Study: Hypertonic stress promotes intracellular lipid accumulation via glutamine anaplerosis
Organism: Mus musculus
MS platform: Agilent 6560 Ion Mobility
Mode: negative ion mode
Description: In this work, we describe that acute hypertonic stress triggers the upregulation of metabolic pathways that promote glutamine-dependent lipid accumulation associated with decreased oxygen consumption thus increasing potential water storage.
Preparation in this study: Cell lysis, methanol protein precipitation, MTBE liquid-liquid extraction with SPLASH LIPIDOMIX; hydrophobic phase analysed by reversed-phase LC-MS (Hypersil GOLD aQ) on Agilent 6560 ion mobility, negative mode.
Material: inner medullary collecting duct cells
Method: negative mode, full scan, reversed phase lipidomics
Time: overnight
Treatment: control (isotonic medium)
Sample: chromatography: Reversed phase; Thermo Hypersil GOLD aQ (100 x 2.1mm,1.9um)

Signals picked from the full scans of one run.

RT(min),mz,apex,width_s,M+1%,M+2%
10.30,331.004,1.3e4,181,-,-
10.30,361.009,1.2e4,205,-,-
10.31,843.520,9.4e3,24,-,-
10.33,915.598,2.0e4,8,61,-
10.33,269.002,1.5e4,229,-,-
10.33,1191.769,1.5e4,8,85,-
10.33,429.016,1.2e4,266,-,-
10.33,439.014,1.1e4,211,-,-
10.34,337.000,1.2e4,17,-,-
10.34,521.023,1.0e4,206,-,-
10.36,241.007,1.4e4,131,-,-
10.36,359.004,1.3e4,233,-,-
10.36,375.006,1.1e4,220,-,-
10.36,538.492,9.4e3,13,-,-
10.38,533.023,1.1e4,280,-,-
10.39,351.008,1.7e4,319,-,-
10.39,276.996,1.4e4,63,-,-
10.39,435.014,1.2e4,265,-,-
10.39,421.013,1.2e4,329,-,-
10.39,403.013,1.2e4,234,-,-
10.39,835.050,8.9e3,346,-,-
10.41,447.018,1.3e4,185,-,-
10.41,264.995,1.2e4,6,-,-
10.41,507.022,1.1e4,97,-,-
10.41,711.039,1.1e4,324,-,-
10.41,489.018,1.0e4,114,-,-
10.41,219.004,9.5e3,48,-,-
10.41,178.994,8.3e3,88,-,-
10.41,260.996,8.2e3,19,-,-
10.43,319.003,1.6e4,238,-,-
10.43,423.011,1.5e4,351,-,-
10.43,519.023,1.3e4,329,-,-
10.43,431.014,1.3e4,319,-,-
10.43,321.008,1.3e4,100,-,-
10.43,381.009,1.2e4,217,-,-
10.43,263.002,1.1e4,54,-,-
10.43,304.996,1.0e4,12,-,-
10.44,242.991,1.3e4,63,-,-
10.44,325.002,1.2e4,136,-,-
10.44,665.036,1.1e4,316,-,-
